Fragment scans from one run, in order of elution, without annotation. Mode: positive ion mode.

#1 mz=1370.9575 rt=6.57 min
"Peak m/z","Relative"
"217.807","0.08"
"327.078","0.08"
"383.140","0.22"
"439.203","0.46"
"495.266","1.00"
"551.328","0.60"
"607.391","0.60"
"663.454","0.41"

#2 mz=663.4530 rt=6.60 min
"Peak m/z","Relative"
"57.071","0.27"
"327.078","0.45"
"383.141","0.54"
"439.203","0.62"
"495.266","1.00"
"551.328","0.41"
"607.390","0.10"

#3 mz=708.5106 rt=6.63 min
"Peak m/z","Relative"
"57.071","0.17"
"327.078","0.21"
"383.140","0.37"
"439.203","0.63"
"495.266","1.00"
"551.328","0.66"
"607.390","0.41"
"663.453","0.12"

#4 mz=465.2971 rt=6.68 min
"Peak m/z","Relative"
"66.919","0.04"
"230.004","0.06"
"292.924","0.05"
"367.781","0.05"
"465.297","1.00"

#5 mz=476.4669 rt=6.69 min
"Peak m/z","Relative"
"56.969","0.06"
"57.071","0.09"
"65.893","0.05"
"74.097","1.00"
"145.030","0.06"
"217.089","0.06"
"226.973","0.06"
"239.006","0.05"
"303.930","0.06"

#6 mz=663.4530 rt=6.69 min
"Peak m/z","Relative"
"57.071","0.25"
"327.078","0.42"
"383.140","0.56"
"439.203","0.65"
"495.266","1.00"
"551.328","0.41"
"607.391","0.10"

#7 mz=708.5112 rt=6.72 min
"Peak m/z","Relative"
"57.071","0.18"
"327.078","0.24"
"383.141","0.43"
"439.203","0.66"
"495.266","1.00"
"551.329","0.52"
"607.390","0.29"
"663.456","0.08"

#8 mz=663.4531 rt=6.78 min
"Peak m/z","Relative"
"55.028","0.04"
"57.071","0.23"
"327.078","0.33"
"383.141","0.50"
"439.203","0.58"
"495.266","1.00"
"551.329","0.36"
"607.388","0.08"

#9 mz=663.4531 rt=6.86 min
"Peak m/z","Relative"
"57.071","0.34"
"222.842","0.07"
"222.867","0.08"
"251.047","0.05"
"327.078","0.50"
"383.141","0.58"
"439.203","0.58"
"495.266","1.00"
"551.330","0.42"
"607.388","0.06"

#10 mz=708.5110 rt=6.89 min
"Peak m/z","Relative"
"57.071","0.17"
"87.895","0.04"
"327.079","0.19"
"383.089","0.06"
"383.140","0.40"
"439.204","0.61"
"495.265","1.00"
"551.328","0.53"
"607.393","0.33"
"663.449","0.05"

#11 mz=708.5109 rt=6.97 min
"Peak m/z","Relative"
"57.070","0.10"
"303.325","0.06"
"345.161","0.11"
"383.141","0.26"
"439.202","0.44"
"495.267","0.83"
"551.240","0.07"
"551.328","1.00"
"607.392","0.68"
"663.455","0.42"

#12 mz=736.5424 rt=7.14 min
"Peak m/z","Relative"
"57.071","0.18"
"74.097","1.00"
"345.161","0.08"
"439.202","0.09"
"495.266","0.23"
"551.328","0.47"
"607.391","0.25"
"663.453","0.25"

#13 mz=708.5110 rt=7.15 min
"Peak m/z","Relative"
"57.071","0.13"
"289.098","0.06"
"345.161","0.12"
"383.138","0.08"
"439.203","0.21"
"495.266","0.54"
"551.329","1.00"
"607.390","0.64"
"663.453","0.48"

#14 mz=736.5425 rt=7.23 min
"Peak m/z","Relative"
"57.071","0.16"
"74.097","1.00"
"439.203","0.10"
"495.265","0.16"
"551.329","0.29"
"607.390","0.17"
"663.455","0.14"

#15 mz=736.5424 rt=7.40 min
"Peak m/z","Relative"
"57.071","0.18"
"74.097","1.00"
"220.904","0.05"
"222.167","0.08"
"222.188","0.07"
"439.200","0.07"
"495.266","0.11"
"551.326","0.08"
"590.000","0.05"
"607.393","0.06"

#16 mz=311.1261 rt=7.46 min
"Peak m/z","Relative"
"58.051","0.05"
"116.060","0.05"
"125.018","0.04"
"142.939","1.00"
"220.267","0.22"
"280.089","0.05"
"311.127","0.44"

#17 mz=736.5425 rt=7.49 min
"Peak m/z","Relative"
"57.071","0.16"
"74.097","1.00"
"154.051","0.04"
"181.105","0.05"
"383.138","0.04"
"439.206","0.05"
"495.266","0.09"
"551.326","0.11"
"607.385","0.08"
"663.464","0.04"

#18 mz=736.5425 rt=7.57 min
"Peak m/z","Relative"
"57.071","0.18"
"74.097","1.00"
"87.970","0.06"
"124.913","0.05"
"142.975","0.05"
"273.208","0.05"
"383.141","0.05"
"439.204","0.06"
"495.264","0.11"
"551.331","0.06"

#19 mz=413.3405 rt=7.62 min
"Peak m/z","Relative"
"57.071","0.09"
"69.053","0.06"
"74.097","1.00"
"75.074","0.07"
"158.088","0.07"
"176.113","0.06"
"218.936","0.19"
"218.970","0.14"
"278.846","0.06"
"303.330","0.10"

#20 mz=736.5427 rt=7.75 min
"Peak m/z","Relative"
"57.071","0.15"
"74.097","1.00"
"94.943","0.05"
"349.902","0.06"
"376.455","0.06"
"439.201","0.08"
"495.266","0.11"
"702.902","0.06"

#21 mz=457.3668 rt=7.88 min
"Peak m/z","Relative"
"57.071","0.10"
"74.097","1.00"
"256.060","0.04"
"303.325","0.06"

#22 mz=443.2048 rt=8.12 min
"Peak m/z","Relative"
"142.938","0.25"
"174.952","0.04"
"443.205","1.00"

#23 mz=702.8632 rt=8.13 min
"Peak m/z","Relative"
"90.977","0.68"
"158.964","0.61"
"226.952","1.00"
"303.315","0.04"
"362.926","0.07"

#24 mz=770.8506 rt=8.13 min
"Peak m/z","Relative"
"90.977","0.72"
"158.964","0.59"
"226.951","1.00"
"362.926","0.10"

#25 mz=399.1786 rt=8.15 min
"Peak m/z","Relative"
"142.938","0.29"
"218.904","0.24"
"303.326","0.04"
"319.221","0.03"
"399.179","1.00"

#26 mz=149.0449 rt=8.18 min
"Peak m/z","Relative"
"73.047","0.44"
"91.058","1.00"
"93.037","0.52"
"121.029","0.49"
"149.045","0.29"

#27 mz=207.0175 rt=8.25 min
"Peak m/z","Relative"
"115.964","1.00"
"116.972","0.07"
"133.975","0.60"
"156.991","0.05"
"165.114","0.05"
"165.991","0.05"
"184.002","0.17"

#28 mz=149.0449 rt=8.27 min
"Peak m/z","Relative"
"65.039","0.22"
"70.042","0.14"
"73.047","0.42"
"75.027","0.34"
"79.054","0.12"
"91.058","1.00"
"93.037","0.42"
"116.973","0.18"
"121.028","0.80"
"149.045","0.45"

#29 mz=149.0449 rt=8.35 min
"Peak m/z","Relative"
"65.039","0.14"
"72.938","0.20"
"73.047","0.44"
"75.027","0.37"
"91.058","1.00"
"93.037","0.44"
"113.964","0.19"
"117.980","0.15"
"121.029","0.84"
"149.045","0.46"

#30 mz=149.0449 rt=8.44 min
"Peak m/z","Relative"
"73.047","0.36"
"75.027","0.23"
"91.058","1.00"
"93.037","0.56"
"113.964","0.21"
"121.028","0.48"
"121.039","0.26"
"131.974","0.25"
"143.927","0.24"
"149.045","0.49"

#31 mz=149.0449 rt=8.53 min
"Peak m/z","Relative"
"65.039","0.13"
"73.047","0.33"
"75.027","0.26"
"91.058","1.00"
"93.037","0.35"
"113.964","0.21"
"115.970","0.20"
"121.029","0.53"
"143.927","0.18"
"149.045","0.47"

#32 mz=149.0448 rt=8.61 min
"Peak m/z","Relative"
"73.047","0.26"
"75.027","0.22"
"91.058","1.00"
"93.037","0.39"
"107.906","0.20"
"115.970","0.32"
"116.966","0.16"
"121.029","0.45"
"125.917","0.16"
"149.044","0.57"

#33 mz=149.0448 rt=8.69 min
"Peak m/z","Relative"
"65.039","0.12"
"73.047","0.39"
"75.027","0.30"
"91.058","1.00"
"93.037","0.53"
"107.906","0.17"
"115.970","0.39"
"121.029","0.52"
"143.927","0.29"
"149.045","0.71"

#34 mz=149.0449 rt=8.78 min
"Peak m/z","Relative"
"73.047","0.41"
"75.027","0.36"
"91.058","1.00"
"93.037","0.48"
"107.906","0.16"
"115.970","0.36"
"116.966","0.14"
"121.029","0.49"
"143.927","0.34"
"149.045","0.49"

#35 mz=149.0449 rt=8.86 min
"Peak m/z","Relative"
"73.047","0.52"
"75.027","0.21"
"91.058","1.00"
"93.037","0.55"
"107.906","0.17"
"115.970","0.27"
"116.966","0.21"
"121.029","0.54"
"143.927","0.24"
"149.045","0.50"

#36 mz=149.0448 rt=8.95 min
"Peak m/z","Relative"
"73.047","0.31"
"75.027","0.22"
"91.058","1.00"
"93.037","0.39"
"107.906","0.21"
"115.970","0.15"
"116.966","0.16"
"121.028","0.41"
"143.927","0.20"
"149.044","0.53"

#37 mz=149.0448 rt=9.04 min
"Peak m/z","Relative"
"65.039","0.17"
"73.047","0.35"
"75.027","0.29"
"91.058","1.00"
"93.038","0.45"
"107.906","0.10"
"115.970","0.23"
"121.029","0.39"
"143.928","0.16"
"149.045","0.40"

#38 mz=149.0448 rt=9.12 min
"Peak m/z","Relative"
"65.039","0.16"
"73.047","0.42"
"75.027","0.18"
"91.058","1.00"
"93.037","0.47"
"115.970","0.29"
"121.029","0.38"
"138.986","0.12"
"143.927","0.12"
"149.045","0.65"

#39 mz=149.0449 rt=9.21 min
"Peak m/z","Relative"
"65.039","0.12"
"73.047","0.36"
"75.027","0.18"
"91.058","1.00"
"93.037","0.48"
"115.971","0.13"
"121.029","0.32"
"138.986","0.12"
"143.927","0.12"
"149.045","0.45"

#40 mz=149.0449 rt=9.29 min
"Peak m/z","Relative"
"65.039","0.18"
"73.047","0.39"
"75.027","0.32"
"91.058","1.00"
"93.037","0.45"
"107.906","0.13"
"115.970","0.24"
"121.028","0.38"
"138.987","0.12"
"149.044","0.52"

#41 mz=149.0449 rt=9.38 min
"Peak m/z","Relative"
"65.039","0.09"
"73.047","0.36"
"75.027","0.29"
"91.058","1.00"
"93.037","0.46"
"115.970","0.14"
"116.967","0.09"
"121.029","0.31"
"121.064","0.08"
"149.044","0.41"

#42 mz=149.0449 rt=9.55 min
"Peak m/z","Relative"
"65.039","0.15"
"73.047","0.43"
"75.027","0.32"
"91.058","1.00"
"93.038","0.48"
"115.970","0.15"
"116.966","0.10"
"121.028","0.36"
"138.986","0.10"
"149.045","0.48"

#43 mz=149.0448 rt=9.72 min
"Peak m/z","Relative"
"73.047","0.43"
"75.027","0.26"
"81.054","0.08"
"91.058","1.00"
"93.037","0.59"
"115.970","0.17"
"121.029","0.34"
"121.040","0.12"
"149.044","0.55"

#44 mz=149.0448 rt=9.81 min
"Peak m/z","Relative"
"73.047","0.40"
"75.027","0.19"
"91.058","1.00"
"93.037","0.52"
"107.906","0.09"
"115.970","0.11"
"121.029","0.25"
"127.966","0.08"
"138.985","0.10"
"149.045","0.47"

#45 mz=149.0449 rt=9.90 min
"Peak m/z","Relative"
"65.039","0.19"
"73.047","0.45"
"75.027","0.25"
"91.058","1.00"
"93.037","0.41"
"115.970","0.14"
"121.029","0.25"
"127.039","0.08"
"138.986","0.09"
"149.044","0.39"

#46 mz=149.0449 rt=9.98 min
"Peak m/z","Relative"
"65.039","0.08"
"73.047","0.39"
"75.027","0.28"
"91.058","1.00"
"93.037","0.50"
"115.970","0.18"
"116.966","0.10"
"121.029","0.35"
"121.065","0.10"
"149.045","0.62"

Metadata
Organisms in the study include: Botrytis cinerea, Bacillus subtilis
MS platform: Q Exactive HF
Run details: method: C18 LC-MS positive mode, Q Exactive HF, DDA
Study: Botrytis-Bacillus - Interaction
